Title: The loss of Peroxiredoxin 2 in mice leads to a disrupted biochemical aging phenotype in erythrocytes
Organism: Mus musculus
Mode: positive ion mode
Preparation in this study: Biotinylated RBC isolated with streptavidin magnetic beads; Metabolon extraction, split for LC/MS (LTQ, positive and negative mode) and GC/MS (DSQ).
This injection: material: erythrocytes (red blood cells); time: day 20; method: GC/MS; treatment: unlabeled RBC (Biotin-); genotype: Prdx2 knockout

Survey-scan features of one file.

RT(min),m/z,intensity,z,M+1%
10.04,226.1,5.8e6,1,26
10.04,147.1,3.0e6,1,16
10.04,228.1,2.0e6,1,18
10.04,100.1,1.8e6,-,-
10.04,217.1,1.1e6,-,-
10.04,72.1,9.9e5,-,-
10.04,125.1,6.9e5,1,15
10.04,133.0,4.9e5,-,-
10.04,59.1,4.7e5,-,-
10.04,211.1,4.6e5,-,-
10.04,101.1,4.4e5,-,-
10.04,103.1,4.2e5,1,12
10.04,132.1,3.9e5,-,-
10.04,131.1,3.9e5,-,-
10.04,130.1,3.8e5,-,-
10.04,301.1,3.6e5,-,-
10.04,71.3,3.5e5,-,-
10.12,73.0,1.2e6,1,12
10.12,257.2,4.1e5,1,24
10.13,142.1,6.0e5,1,18
10.13,174.0,3.1e5,-,-
10.17,73.1,4.4e5,-,-
10.52,73.1,1.6e6,1,11
10.56,204.2,6.5e5,-,-
10.57,73.1,8.8e5,-,-
10.57,147.1,4.5e5,-,-
10.61,92.1,2.8e6,1,11
10.61,91.0,2.4e6,-,-
10.61,246.3,6.4e5,1,16
10.61,57.1,3.4e5,-,-
10.61,91.1,1.8e6,-,-
10.61,90.5,4.8e5,-,-
10.74,173.3,3.3e5,-,-
10.74,73.0,4.3e6,1,9
10.74,174.2,2.3e6,-,-
10.74,317.2,1.7e6,1,34
10.74,156.1,1.2e6,1,13
10.74,128.1,7.8e5,-,-
10.74,147.1,6.6e5,-,-
10.74,175.2,5.4e5,-,-
10.74,230.2,4.6e5,-,-
11.00,204.2,1.8e6,-,-
11.00,73.0,1.6e6,1,9
11.00,147.1,6.0e5,-,-
11.00,191.2,5.2e5,-,-
11.00,205.2,5.2e5,-,-
11.00,217.2,4.0e5,-,-
11.36,73.0,2.0e6,-,-
11.36,117.1,1.7e6,1,12
11.36,75.0,1.4e6,1,7
11.36,313.3,1.2e6,1,30
11.36,129.1,7.7e5,1,15
11.36,145.1,5.0e5,-,-
11.36,55.1,4.4e5,-,-
11.36,74.1,3.4e5,-,-
11.36,116.1,3.2e5,-,-
11.37,132.1,5.4e5,-,-
11.55,73.0,1.4e6,-,-
11.55,147.1,7.1e5,-,-
11.58,204.2,7.2e5,1,18
11.62,92.1,4.3e6,1,10
11.62,91.1,3.5e6,-,-
11.62,274.4,7.5e5,1,21
11.62,57.2,5.0e5,-,-
11.62,55.1,3.8e5,-,-
11.62,105.1,3.4e5,1,15
11.62,133.1,3.3e5,-,-
11.93,73.1,8.2e5,-,-
11.93,299.1,5.5e5,1,24
12.02,147.1,4.4e5,-,-
12.06,117.1,3.8e5,1,10
12.07,73.1,7.9e5,1,12
12.07,75.0,5.4e5,1,13
12.16,73.0,1.5e6,-,-
12.16,117.0,1.0e6,1,11
12.16,75.1,7.3e5,1,10
12.16,341.3,7.3e5,1,22
12.16,129.1,4.2e5,-,-
12.16,145.1,3.0e5,-,-
12.16,132.1,3.2e5,-,-
12.41,92.1,3.7e6,1,8
12.41,91.1,2.2e6,-,-
12.41,302.3,5.5e5,1,22
12.41,57.2,4.8e5,-,-
12.41,90.3,3.7e5,-,-
12.41,55.1,3.1e5,-,-
12.42,133.1,3.1e5,-,-
12.58,72.6,4.4e5,-,-
12.58,147.1,3.2e5,-,-
12.60,73.1,6.9e5,-,-
12.60,75.1,4.1e5,-,-
12.66,147.1,3.1e5,-,-
13.07,330.4,4.7e5,1,32
13.07,133.2,3.5e5,-,-
13.07,92.1,4.0e6,1,9
13.07,91.1,3.1e6,-,-
13.07,57.1,4.6e5,1,8
13.07,55.1,4.0e5,-,-
13.07,71.0,3.3e5,-,-
13.07,105.0,3.3e5,-,-
